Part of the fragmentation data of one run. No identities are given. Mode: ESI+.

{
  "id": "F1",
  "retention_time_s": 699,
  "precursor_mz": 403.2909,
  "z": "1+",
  "x": [74.097,80.948,82.945,90.977,147.186,183.162,185.159,217.859,303.341,310.162],
  "int": [100,11,7,2,3,11,5,13,4,2]
}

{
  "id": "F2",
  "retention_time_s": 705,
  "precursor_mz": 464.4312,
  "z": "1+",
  "x": [57.071,74.097,80.018,89.073,129.824,218.071,218.097,314.375,357.145,455.102],
  "int": [7,100,7,6,7,10,30,6,9,6]
}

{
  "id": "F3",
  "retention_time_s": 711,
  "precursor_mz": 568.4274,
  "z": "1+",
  "x": [57.071,69.006,74.097,80.948,89.081,108.047,217.841,217.868,256.791,303.316],
  "int": [9,4,100,7,3,4,10,16,4,5]
}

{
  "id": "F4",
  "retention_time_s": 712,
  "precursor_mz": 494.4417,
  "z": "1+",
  "x": [57.070,74.097,303.320,358.151],
  "int": [12,100,9,7]
}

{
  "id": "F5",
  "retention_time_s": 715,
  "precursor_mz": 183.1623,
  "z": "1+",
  "x": [56.943,57.071,72.938,74.097,90.948,97.969,113.964,131.974,141.959,159.969],
  "int": [4,8,9,100,4,4,29,12,5,8]
}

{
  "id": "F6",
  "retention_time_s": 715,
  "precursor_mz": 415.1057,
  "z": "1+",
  "x": [80.948,82.945,174.076,212.085,217.800,280.807,303.317,338.010,357.097,357.147],
  "int": [36,10,5,6,32,6,7,6,5,100]
}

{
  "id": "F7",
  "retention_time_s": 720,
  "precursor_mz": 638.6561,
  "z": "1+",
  "x": [74.097,281.295,282.279,299.305,303.327,309.327,310.270,310.310,327.338,565.564],
  "int": [43,23,89,19,7,24,7,100,26,12]
}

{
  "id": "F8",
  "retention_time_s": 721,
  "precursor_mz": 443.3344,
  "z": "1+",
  "x": [74.097,80.948,99.003,217.767,295.130,303.323,328.401,385.183,443.336],
  "int": [9,9,5,22,5,10,5,9,100]
}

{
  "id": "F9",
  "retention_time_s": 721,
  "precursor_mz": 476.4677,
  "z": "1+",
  "x": [57.071,65.889,70.911,74.097,90.978,303.326,325.720,436.839],
  "int": [11,2,2,100,2,4,2,2]
}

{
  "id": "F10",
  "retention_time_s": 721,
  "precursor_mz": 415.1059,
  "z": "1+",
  "x": [77.050,80.948,82.945,143.886,303.339,357.147,398.172],
  "int": [4,26,12,7,9,100,7]
}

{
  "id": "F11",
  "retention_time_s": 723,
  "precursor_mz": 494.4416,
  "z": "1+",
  "x": [57.071,74.097,119.052,217.815,269.269,275.847,303.336,358.149,394.816],
  "int": [9,100,7,39,6,6,10,19,7]
}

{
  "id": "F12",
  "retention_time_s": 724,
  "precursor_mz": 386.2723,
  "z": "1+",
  "x": [57.070,74.097,310.332],
  "int": [17,100,7]
}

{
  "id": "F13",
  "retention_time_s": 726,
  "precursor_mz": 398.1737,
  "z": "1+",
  "x": [51.079,57.004,65.091,74.097,190.134,218.007,218.032,303.331,357.147],
  "int": [5,6,5,10,6,12,32,10,100]
}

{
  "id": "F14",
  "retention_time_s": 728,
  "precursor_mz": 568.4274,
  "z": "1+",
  "x": [57.071,74.097,90.977,219.962,262.160,273.109,516.655],
  "int": [9,100,12,14,5,5,6]
}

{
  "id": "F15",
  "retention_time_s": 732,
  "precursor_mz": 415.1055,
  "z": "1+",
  "x": [56.086,80.949,82.945,90.977,161.817,223.986,357.103,357.147,362.815,398.173],
  "int": [5,29,11,6,5,13,8,100,5,6]
}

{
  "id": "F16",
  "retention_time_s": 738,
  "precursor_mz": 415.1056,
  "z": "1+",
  "x": [80.948,82.945,193.147,218.037,303.327,357.147,398.174],
  "int": [28,7,4,29,6,100,5]
}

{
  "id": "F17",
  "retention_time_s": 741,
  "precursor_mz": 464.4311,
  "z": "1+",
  "x": [57.071,64.040,74.097,108.925,293.318,357.145,385.284],
  "int": [11,5,100,6,5,25,5]
}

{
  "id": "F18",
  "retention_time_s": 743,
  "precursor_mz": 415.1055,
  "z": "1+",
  "x": [74.097,80.948,82.945,90.977,93.087,111.054,179.023,289.041,327.168,357.147],
  "int": [4,26,6,5,4,4,4,4,4,100]
}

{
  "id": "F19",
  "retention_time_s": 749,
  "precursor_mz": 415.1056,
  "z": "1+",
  "x": [80.948,82.945,90.977,229.981,303.341,357.147],
  "int": [25,9,4,4,5,100]
}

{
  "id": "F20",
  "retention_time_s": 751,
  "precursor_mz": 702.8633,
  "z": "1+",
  "x": [90.977,132.012,158.964,198.142,223.977,226.951,318.322,323.285],
  "int": [58,7,61,7,8,100,7,6]
}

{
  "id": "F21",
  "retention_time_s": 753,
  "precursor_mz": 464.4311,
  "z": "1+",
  "x": [50.943,57.071,61.937,74.097,74.975,167.960,218.069,218.095,278.159,357.147],
  "int": [5,10,5,100,4,5,17,14,5,28]
}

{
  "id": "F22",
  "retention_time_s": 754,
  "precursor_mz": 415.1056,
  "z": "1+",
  "x": [80.948,82.945,161.864,303.327,357.147],
  "int": [28,9,5,5,100]
}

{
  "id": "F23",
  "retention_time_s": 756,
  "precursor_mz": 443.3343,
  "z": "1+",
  "x": [53.024,155.097,183.859,187.937,222.116,244.124,385.180,443.334],
  "int": [3,4,3,4,10,4,12,100]
}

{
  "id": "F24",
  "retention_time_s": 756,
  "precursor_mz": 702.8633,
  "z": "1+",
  "x": [90.977,129.988,158.964,217.037,217.063,226.951,226.976,303.322,373.056,638.376],
  "int": [63,6,55,9,39,100,6,9,5,5]
}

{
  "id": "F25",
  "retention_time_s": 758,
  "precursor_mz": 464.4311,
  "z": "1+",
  "x": [57.071,74.097,88.973,203.010,217.210,303.329,357.146],
  "int": [11,100,6,6,61,9,29]
}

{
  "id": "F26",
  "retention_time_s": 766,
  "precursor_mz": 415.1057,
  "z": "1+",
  "x": [80.948,82.945,158.828,217.846,357.147],
  "int": [31,10,5,23,100]
}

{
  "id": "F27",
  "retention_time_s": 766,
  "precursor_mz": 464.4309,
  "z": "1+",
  "x": [57.070,74.097,284.355,357.146],
  "int": [9,100,6,33]
}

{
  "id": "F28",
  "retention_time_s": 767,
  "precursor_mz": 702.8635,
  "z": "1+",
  "x": [89.061,90.977,129.988,133.086,158.964,226.951,227.990,362.925],
  "int": [6,65,7,6,68,100,5,6]
}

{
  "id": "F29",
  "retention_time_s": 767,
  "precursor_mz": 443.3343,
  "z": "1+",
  "x": [80.948,220.828,385.178,443.335],
  "int": [4,12,10,100]
}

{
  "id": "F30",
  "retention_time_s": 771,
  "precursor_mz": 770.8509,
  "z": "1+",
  "x": [74.097,80.948,90.977,158.964,216.977,217.003,226.951,303.306,303.342,362.927],
  "int": [8,7,67,53,37,11,100,7,12,10]
}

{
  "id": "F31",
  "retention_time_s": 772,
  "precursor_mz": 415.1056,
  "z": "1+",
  "x": [80.948,82.945,196.063,247.256,292.033,357.147],
  "int": [20,8,4,4,4,100]
}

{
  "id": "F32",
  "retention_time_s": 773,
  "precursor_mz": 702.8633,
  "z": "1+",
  "x": [89.060,90.977,129.988,158.964,218.052,218.079,226.951,303.330,335.730,644.453],
  "int": [4,72,6,68,12,13,100,9,4,5]
}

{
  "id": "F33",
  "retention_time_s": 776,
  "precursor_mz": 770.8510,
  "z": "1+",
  "x": [74.960,90.977,122.997,129.988,158.964,217.849,226.951,362.925,580.684],
  "int": [5,71,5,9,63,38,100,11,5]
}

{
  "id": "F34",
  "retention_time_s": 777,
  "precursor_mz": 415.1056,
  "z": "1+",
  "x": [80.948,82.945,90.977,120.015,221.896,221.920,357.097,357.147],
  "int": [20,10,7,4,7,7,5,100]
}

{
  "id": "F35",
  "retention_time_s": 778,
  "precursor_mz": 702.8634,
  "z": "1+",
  "x": [80.949,90.977,158.964,226.951,226.977,303.323,327.972,362.926,363.039,548.386],
  "int": [7,66,67,100,4,13,3,7,5,3]
}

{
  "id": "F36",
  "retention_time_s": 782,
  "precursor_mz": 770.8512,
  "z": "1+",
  "x": [90.977,158.964,226.951,294.939,306.709,362.924,371.162,457.705,472.943,570.852],
  "int": [62,58,100,5,5,10,7,4,5,5]
}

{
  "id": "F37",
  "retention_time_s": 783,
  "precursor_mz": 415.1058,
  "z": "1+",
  "x": [73.047,80.948,82.945,91.058,114.074,168.887,326.966,344.976,357.147,367.995],
  "int": [35,26,11,57,5,4,7,56,100,7]
}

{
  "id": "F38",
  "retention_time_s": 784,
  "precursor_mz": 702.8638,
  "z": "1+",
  "x": [90.977,96.873,129.988,158.964,226.951,246.985,294.936,362.926,371.162,543.079],
  "int": [77,3,6,62,100,3,4,7,5,3]
}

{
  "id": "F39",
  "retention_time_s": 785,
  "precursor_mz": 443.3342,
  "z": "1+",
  "x": [80.949,217.207,217.233,298.914,303.322,305.363,358.060,385.178,443.335],
  "int": [4,13,15,3,7,3,4,4,100]
}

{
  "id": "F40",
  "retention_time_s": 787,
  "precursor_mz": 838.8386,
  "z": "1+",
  "x": [84.960,90.977,158.964,207.218,226.952,294.938,303.314,303.347,362.928,825.095],
  "int": [6,39,51,6,100,5,6,7,19,6]
}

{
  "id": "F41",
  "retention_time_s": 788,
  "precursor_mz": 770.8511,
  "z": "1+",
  "x": [64.927,90.977,129.988,158.964,226.952,276.915,303.336,362.925,371.162,461.250],
  "int": [4,58,5,50,100,4,11,10,6,4]
}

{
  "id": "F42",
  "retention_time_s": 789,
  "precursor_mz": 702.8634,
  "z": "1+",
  "x": [59.890,90.977,129.987,158.964,226.952,350.317,362.927,371.161,607.963],
  "int": [3,68,6,64,100,3,6,4,3]
}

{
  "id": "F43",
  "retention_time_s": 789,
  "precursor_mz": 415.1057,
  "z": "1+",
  "x": [52.966,73.047,80.948,82.945,91.058,216.232,344.976,357.147],
  "int": [6,9,30,17,19,7,16,100]
}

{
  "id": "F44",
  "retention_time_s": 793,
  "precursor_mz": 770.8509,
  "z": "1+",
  "x": [90.977,96.897,111.085,129.987,158.964,226.951,294.936,353.264,362.925,371.163],
  "int": [61,3,4,4,48,100,3,3,12,6]
}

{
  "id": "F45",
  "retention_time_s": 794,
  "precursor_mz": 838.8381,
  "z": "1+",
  "x": [90.977,158.964,226.951,362.925,371.162,416.232,430.914,487.522],
  "int": [53,51,100,17,6,5,7,5]
}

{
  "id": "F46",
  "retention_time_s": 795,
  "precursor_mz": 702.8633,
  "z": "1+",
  "x": [64.939,90.977,129.987,158.964,217.093,226.952,303.330,362.925,371.160,449.852],
  "int": [3,74,4,62,23,100,6,7,5,3]
}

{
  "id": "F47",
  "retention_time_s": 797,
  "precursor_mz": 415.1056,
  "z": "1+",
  "x": [79.924,80.948,82.945,90.977,188.828,222.237,339.954,357.147],
  "int": [5,29,17,7,5,6,6,100]
}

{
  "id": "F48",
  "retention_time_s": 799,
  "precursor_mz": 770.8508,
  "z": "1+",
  "x": [90.977,158.964,210.185,220.816,220.838,226.951,294.937,362.925,371.161,377.672],
  "int": [56,52,5,4,10,100,3,9,7,3]
}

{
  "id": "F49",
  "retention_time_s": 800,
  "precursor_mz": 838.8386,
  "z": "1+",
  "x": [90.977,91.090,158.964,188.865,226.951,362.926,405.457,419.867,694.711],
  "int": [51,4,53,4,100,19,5,6,5]
}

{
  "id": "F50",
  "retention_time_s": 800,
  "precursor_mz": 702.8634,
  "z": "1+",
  "x": [90.977,129.988,158.964,217.059,226.952,226.976,294.938,303.320,362.925,371.162],
  "int": [70,5,64,23,100,5,4,5,5,4]
}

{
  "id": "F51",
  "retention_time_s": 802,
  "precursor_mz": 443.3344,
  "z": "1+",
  "x": [80.948,81.964,184.157,217.212,217.239,238.853,303.339,385.181,443.334],
  "int": [3,3,3,15,12,4,7,4,100]
}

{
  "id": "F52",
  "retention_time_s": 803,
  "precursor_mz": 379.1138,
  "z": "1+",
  "x": [50.009,90.977,96.125,142.939,184.889,297.774,303.313,311.126,319.219,352.146],
  "int": [3,4,3,58,3,3,4,100,3,5]
}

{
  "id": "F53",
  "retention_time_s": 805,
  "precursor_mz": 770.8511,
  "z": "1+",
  "x": [83.043,90.977,158.964,226.951,285.187,362.927,371.164,377.762,483.300],
  "int": [4,56,59,100,3,9,11,4,4]
}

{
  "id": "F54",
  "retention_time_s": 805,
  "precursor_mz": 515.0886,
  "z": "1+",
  "x": [73.024,90.977,142.939,263.928,303.330,311.126,373.396,463.329,489.577],
  "int": [6,12,26,5,15,100,5,5,6]
}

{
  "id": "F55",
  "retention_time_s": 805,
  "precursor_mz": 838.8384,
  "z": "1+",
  "x": [90.977,158.964,185.204,226.952,362.924,543.853,695.701],
  "int": [49,55,6,100,15,5,6]
}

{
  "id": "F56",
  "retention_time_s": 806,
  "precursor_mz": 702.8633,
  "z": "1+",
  "x": [90.977,91.057,129.988,158.964,216.981,226.951,226.977,303.333,362.925,371.162],
  "int": [63,4,5,52,22,100,4,5,6,6]
}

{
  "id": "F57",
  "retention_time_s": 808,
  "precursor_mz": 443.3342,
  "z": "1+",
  "x": [56.954,91.956,217.194,217.221,291.163,303.341,385.175,414.252,438.319,443.335],
  "int": [3,3,12,20,3,7,4,4,4,100]
}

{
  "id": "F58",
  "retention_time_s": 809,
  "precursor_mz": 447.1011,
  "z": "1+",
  "x": [76.878,78.102,90.977,136.068,142.939,169.951,303.315,303.353,311.126,352.153],
  "int": [3,3,10,3,37,3,4,3,100,5]
}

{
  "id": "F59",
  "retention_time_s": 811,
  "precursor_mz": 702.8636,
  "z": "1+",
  "x": [74.097,90.977,158.964,216.989,226.951,294.941,300.928,303.338,362.927,371.162],
  "int": [4,67,72,26,100,4,3,7,5,4]
}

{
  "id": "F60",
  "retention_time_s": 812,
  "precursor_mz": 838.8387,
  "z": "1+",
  "x": [60.056,90.977,129.988,158.964,226.951,266.865,294.938,362.927,430.913,562.157],
  "int": [5,49,7,57,100,5,7,22,8,6]
}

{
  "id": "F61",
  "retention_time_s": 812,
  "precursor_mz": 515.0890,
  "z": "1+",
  "x": [55.075,70.076,90.977,142.938,159.045,311.126,318.222,379.114],
  "int": [5,6,13,28,7,100,6,11]
}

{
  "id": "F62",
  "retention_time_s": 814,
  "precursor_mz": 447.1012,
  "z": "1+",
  "x": [55.010,90.977,106.950,142.939,297.037,303.330,311.126],
  "int": [3,11,3,47,4,5,100]
}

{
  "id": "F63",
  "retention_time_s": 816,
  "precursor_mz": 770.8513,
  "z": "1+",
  "x": [58.036,90.977,129.953,158.964,168.049,226.951,281.159,294.940,362.926,371.162],
  "int": [4,51,3,49,3,100,3,6,8,6]
}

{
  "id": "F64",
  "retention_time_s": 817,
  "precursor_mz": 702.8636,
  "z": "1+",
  "x": [67.092,89.060,90.977,129.988,158.964,226.951,294.937,303.315,303.349,362.925],
  "int": [3,3,63,3,64,100,3,5,5,5]
}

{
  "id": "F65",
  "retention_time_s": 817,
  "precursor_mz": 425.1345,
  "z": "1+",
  "x": [217.778,217.804,303.332,357.147,385.177,398.172],
  "int": [13,13,5,100,4,6]
}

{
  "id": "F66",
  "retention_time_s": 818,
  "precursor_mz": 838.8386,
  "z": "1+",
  "x": [90.977,158.964,176.051,226.951,226.977,264.726,362.927,371.162,441.735,624.023],
  "int": [44,49,4,100,5,4,18,5,4,4]
}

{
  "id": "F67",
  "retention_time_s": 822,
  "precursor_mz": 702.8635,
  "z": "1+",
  "x": [90.977,129.988,158.964,226.951,226.977,294.938,303.342,362.927,371.162,556.801],
  "int": [65,3,64,100,4,3,7,5,5,3]
}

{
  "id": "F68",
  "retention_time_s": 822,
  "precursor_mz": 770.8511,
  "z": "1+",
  "x": [90.977,129.987,158.964,209.752,226.951,294.938,362.925,371.165,478.997,545.927],
  "int": [68,3,62,3,100,3,10,4,4,3]
}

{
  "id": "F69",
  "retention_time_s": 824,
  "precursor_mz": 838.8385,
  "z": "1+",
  "x": [90.977,116.994,158.964,226.951,265.962,294.937,303.312,303.343,362.927,430.913],
  "int": [48,5,54,100,5,8,5,6,24,7]
}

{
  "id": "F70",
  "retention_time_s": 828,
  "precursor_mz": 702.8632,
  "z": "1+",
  "x": [90.977,129.988,158.964,216.999,226.951,226.977,294.940,303.320,362.926,371.161],
  "int": [78,4,66,18,100,4,4,4,5,5]
}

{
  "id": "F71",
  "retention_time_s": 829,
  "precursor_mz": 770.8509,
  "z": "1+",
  "x": [87.048,90.977,129.987,158.964,226.951,265.963,362.925,371.162,419.028,507.666],
  "int": [2,60,4,57,100,3,9,5,3,3]
}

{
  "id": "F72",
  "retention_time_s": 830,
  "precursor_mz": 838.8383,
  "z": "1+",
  "x": [61.085,90.977,129.987,158.964,226.951,294.939,303.339,362.925],
  "int": [3,44,4,39,100,5,10,14]
}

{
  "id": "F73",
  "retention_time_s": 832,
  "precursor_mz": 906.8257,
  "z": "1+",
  "x": [90.977,127.069,141.047,158.964,226.951,362.925,371.162,430.916,431.661,677.966],
  "int": [46,5,6,54,100,23,6,9,7,7]
}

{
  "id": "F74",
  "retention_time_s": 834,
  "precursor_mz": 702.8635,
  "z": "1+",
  "x": [90.977,120.895,129.987,156.175,157.178,158.964,226.951,226.977,362.925,371.161],
  "int": [68,3,2,8,3,60,100,4,4,5]
}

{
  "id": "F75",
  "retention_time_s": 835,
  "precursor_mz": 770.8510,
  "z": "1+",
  "x": [90.977,158.964,216.979,217.005,226.951,226.977,294.940,303.320,362.927,581.309],
  "int": [66,57,22,5,100,5,5,6,8,4]
}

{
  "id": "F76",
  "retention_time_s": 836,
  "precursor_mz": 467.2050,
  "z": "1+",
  "x": [62.982,80.948,90.977,198.965,242.955,280.039,311.090,355.080,399.179,467.204],
  "int": [36,7,6,85,42,6,37,69,19,100]
}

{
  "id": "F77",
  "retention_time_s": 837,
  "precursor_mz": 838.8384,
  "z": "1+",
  "x": [90.977,158.964,226.951,294.939,362.926,371.163,430.913],
  "int": [50,52,100,5,18,2,5]
}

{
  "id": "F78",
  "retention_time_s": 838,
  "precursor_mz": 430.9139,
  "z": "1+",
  "x": [80.948,90.977,158.964,221.051,226.951,371.162,383.173,385.190,403.200,426.217],
  "int": [13,100,43,5,23,7,4,7,96,17]
}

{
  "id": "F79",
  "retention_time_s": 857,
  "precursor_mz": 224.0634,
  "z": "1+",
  "x": [102.949,137.964,153.959,155.975,156.983,159.946,174.993,177.956,200.972,224.065],
  "int": [14,14,18,100,27,14,9,65,55,12]
}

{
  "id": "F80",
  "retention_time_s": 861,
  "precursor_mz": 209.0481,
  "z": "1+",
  "x": [73.047,82.053,115.964,125.082,155.975,194.996,203.938,207.033,209.048],
  "int": [12,15,10,43,15,12,16,34,100]
}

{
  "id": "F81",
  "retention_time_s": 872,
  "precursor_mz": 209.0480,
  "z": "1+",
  "x": [67.935,117.960,125.082,155.975,167.056,192.981,194.996,203.939,207.033,209.048],
  "int": [14,15,18,20,16,16,21,36,26,100]
}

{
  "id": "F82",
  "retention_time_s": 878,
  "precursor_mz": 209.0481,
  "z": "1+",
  "x": [117.959,125.082,155.975,167.056,192.982,193.017,203.880,203.937,207.033,209.047],
  "int": [17,18,29,22,24,20,18,34,31,100]
}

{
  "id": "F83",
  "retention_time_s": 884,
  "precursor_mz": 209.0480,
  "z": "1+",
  "x": [67.935,117.960,135.970,147.099,155.974,190.969,203.881,203.939,207.032,209.047],
  "int": [31,30,18,18,29,14,37,50,27,100]
}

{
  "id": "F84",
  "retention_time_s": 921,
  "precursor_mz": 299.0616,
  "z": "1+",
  "x": [66.988,73.047,91.058,219.858,268.998,285.027,299.061],
  "int": [14,18,20,66,26,91,100]
}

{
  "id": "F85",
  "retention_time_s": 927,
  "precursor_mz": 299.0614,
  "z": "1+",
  "x": [69.955,73.048,91.057,222.208,268.995,285.028,299.061],
  "int": [16,29,18,32,20,88,100]
}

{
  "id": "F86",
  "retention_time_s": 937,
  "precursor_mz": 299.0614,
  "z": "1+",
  "x": [73.047,80.894,91.058,219.840,219.866,268.996,285.029,299.062],
  "int": [34,16,25,25,55,31,91,100]
}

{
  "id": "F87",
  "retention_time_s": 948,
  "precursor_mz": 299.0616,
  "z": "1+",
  "x": [219.857,268.998,285.029,299.062],
  "int": [78,32,100,96]
}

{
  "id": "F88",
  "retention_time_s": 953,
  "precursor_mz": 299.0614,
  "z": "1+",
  "x": [88.868,91.058,125.018,135.848,197.162,219.861,249.275,268.996,285.029,299.063],
  "int": [14,15,15,15,14,57,15,33,91,100]
}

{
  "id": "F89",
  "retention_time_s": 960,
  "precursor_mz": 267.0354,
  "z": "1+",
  "x": [73.047,91.058,201.919,227.022,228.131,229.000,252.982,265.020,267.033],
  "int": [100,80,9,15,10,33,23,16,23]
}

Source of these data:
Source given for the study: environmental samples
MS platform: Q Exactive
Sample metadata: method: LC-MS/MS positive mode, Q Exactive; setting: CTD cast seawater; material: seawater dissolved organic matter (PPL extract)
Project: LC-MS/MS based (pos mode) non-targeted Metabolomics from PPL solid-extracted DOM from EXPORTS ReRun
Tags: dom, EXPORTS, Marine Metabolomics
MassIVE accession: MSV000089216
